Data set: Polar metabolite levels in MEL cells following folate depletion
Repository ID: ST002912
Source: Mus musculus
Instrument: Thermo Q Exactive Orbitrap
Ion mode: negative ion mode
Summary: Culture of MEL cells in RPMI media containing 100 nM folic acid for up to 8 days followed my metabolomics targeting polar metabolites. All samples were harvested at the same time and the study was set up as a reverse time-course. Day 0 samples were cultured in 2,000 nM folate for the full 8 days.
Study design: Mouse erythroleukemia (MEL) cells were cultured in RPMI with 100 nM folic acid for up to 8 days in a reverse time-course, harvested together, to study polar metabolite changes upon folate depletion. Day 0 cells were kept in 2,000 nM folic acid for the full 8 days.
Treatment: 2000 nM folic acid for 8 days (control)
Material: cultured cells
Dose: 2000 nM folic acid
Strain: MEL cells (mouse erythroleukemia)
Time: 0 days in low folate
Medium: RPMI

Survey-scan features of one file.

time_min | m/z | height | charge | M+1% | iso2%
1.84 | 295.156 | 9.7e4 | - | - | -
1.84 | 528.275 | 8.5e4 | - | - | -
1.84 | 327.219 | 6.5e4 | - | - | -
1.84 | 136.041 | 6.1e4 | - | - | -
1.87 | 496.270 | 5.7e5 | 1 | 26 | -
1.87 | 584.360 | 5.2e5 | 1 | 35 | -
1.87 | 193.091 | 4.9e5 | - | - | -
1.87 | 163.062 | 4.0e5 | - | - | -
1.87 | 288.128 | 3.2e5 | - | - | -
1.87 | 423.290 | 2.2e5 | - | - | -
1.87 | 619.293 | 1.5e5 | - | - | -
1.87 | 558.334 | 1.3e5 | - | - | -
1.87 | 315.255 | 1.3e5 | - | - | -
1.87 | 244.138 | 1.2e5 | - | - | -
1.87 | 469.248 | 1.2e5 | - | - | -
1.87 | 595.292 | 1.0e5 | - | - | -
1.87 | 341.162 | 8.0e4 | - | - | -
1.87 | 267.161 | 8.0e4 | - | - | -
1.87 | 207.140 | 8.0e4 | - | - | -
1.87 | 313.131 | 7.8e4 | - | - | -
1.87 | 241.073 | 7.8e4 | - | - | -
1.87 | 197.155 | 7.1e4 | - | - | -
1.87 | 604.328 | 7.0e4 | - | - | -
1.87 | 462.301 | 6.2e4 | - | - | -
1.87 | 628.330 | 5.9e4 | - | - | -
1.87 | 261.150 | 5.1e4 | - | - | -
1.89 | 571.292 | 4.3e5 | 1 | 30 | -
1.89 | 478.296 | 3.4e5 | 1 | 27 | -
1.89 | 435.253 | 2.6e5 | - | - | -
1.89 | 470.256 | 2.6e5 | 2 | 42 | -
1.89 | 436.285 | 2.4e5 | - | - | -
1.89 | 467.280 | 2.4e5 | - | - | -
1.89 | 331.143 | 2.2e5 | 2 | 28 | -
1.89 | 211.135 | 2.1e5 | - | - | -
1.89 | 569.276 | 1.5e5 | - | - | -
1.89 | 464.317 | 1.5e5 | - | - | -
1.89 | 494.255 | 1.2e5 | - | - | -
1.89 | 285.208 | 1.1e5 | - | - | -
1.89 | 580.328 | 9.7e4 | - | - | -
1.89 | 468.240 | 9.7e4 | - | - | -
1.89 | 230.123 | 9.0e4 | - | - | -
1.89 | 225.150 | 7.8e4 | - | - | -
1.89 | 281.177 | 6.1e4 | - | - | -
1.92 | 542.348 | 5.4e5 | 1 | 27 | -
1.92 | 554.313 | 4.7e5 | - | - | -
1.92 | 253.145 | 4.4e5 | 1 | 14 | -
1.92 | 409.238 | 4.2e5 | 1 | 22 | -
1.92 | 395.259 | 3.0e5 | 1 | 28 | -
1.92 | 452.280 | 3.0e5 | 1 | 25 | -
1.92 | 481.246 | 2.4e5 | - | - | -
1.92 | 568.365 | 2.1e5 | 1 | 33 | -
1.92 | 329.235 | 1.5e5 | - | - | -
1.92 | 407.222 | 1.3e5 | - | - | -
1.92 | 199.135 | 9.8e4 | - | - | -
1.92 | 421.274 | 9.4e4 | - | - | -
1.92 | 243.197 | 9.3e4 | - | - | -
1.92 | 570.381 | 9.2e4 | - | - | -
1.92 | 209.155 | 8.9e4 | - | - | -
1.92 | 255.161 | 8.6e4 | - | - | -
1.92 | 170.119 | 8.3e4 | - | - | -
1.92 | 235.135 | 7.8e4 | - | - | -
1.92 | 469.296 | 7.3e4 | - | - | -
1.92 | 353.235 | 7.1e4 | - | - | -
1.92 | 287.224 | 7.0e4 | - | - | -
1.92 | 570.344 | 6.9e4 | - | - | -
1.92 | 255.125 | 6.4e4 | - | - | -
1.92 | 251.166 | 6.1e4 | - | - | -
1.92 | 297.172 | 6.0e4 | - | - | -
1.92 | 568.329 | 5.9e4 | - | - | -
1.92 | 438.301 | 5.3e4 | - | - | -
1.94 | 329.192 | 5.4e5 | 1 | 15 | -
1.94 | 209.095 | 3.2e5 | - | - | -
1.94 | 268.193 | 1.6e5 | - | - | -
1.94 | 456.240 | 1.5e5 | - | - | -
1.94 | 260.133 | 1.3e5 | - | - | -
1.94 | 281.060 | 1.2e5 | - | - | -
1.94 | 236.079 | 1.2e5 | - | - | -
1.94 | 540.332 | 9.5e4 | - | - | -
1.94 | 238.109 | 9.2e4 | - | - | -
1.94 | 483.262 | 9.0e4 | - | - | -
1.94 | 317.128 | 8.7e4 | - | - | -
1.94 | 213.150 | 8.5e4 | - | - | -
1.94 | 153.093 | 8.4e4 | - | - | -
1.94 | 192.083 | 8.3e4 | - | - | -
1.94 | 216.107 | 8.2e4 | - | - | -
1.94 | 229.145 | 6.6e4 | - | - | -
1.94 | 424.293 | 5.4e4 | - | - | -
1.96 | 149.010 | 3.2e5 | - | - | -
1.96 | 258.118 | 2.1e5 | - | - | -
1.96 | 163.113 | 1.4e5 | - | - | -
1.96 | 185.075 | 1.4e5 | - | - | -
1.96 | 183.140 | 8.6e4 | - | - | -
1.96 | 227.130 | 7.6e4 | - | - | -
1.96 | 191.108 | 6.3e4 | - | - | -
1.96 | 471.263 | 6.2e4 | - | - | -
1.99 | 528.296 | 2.2e5 | 1 | 38 | -
1.99 | 155.108 | 1.7e5 | - | - | -
1.99 | 274.125 | 1.6e5 | - | - | -
1.99 | 555.316 | 1.6e5 | - | - | -
1.99 | 249.033 | 1.2e5 | - | - | -
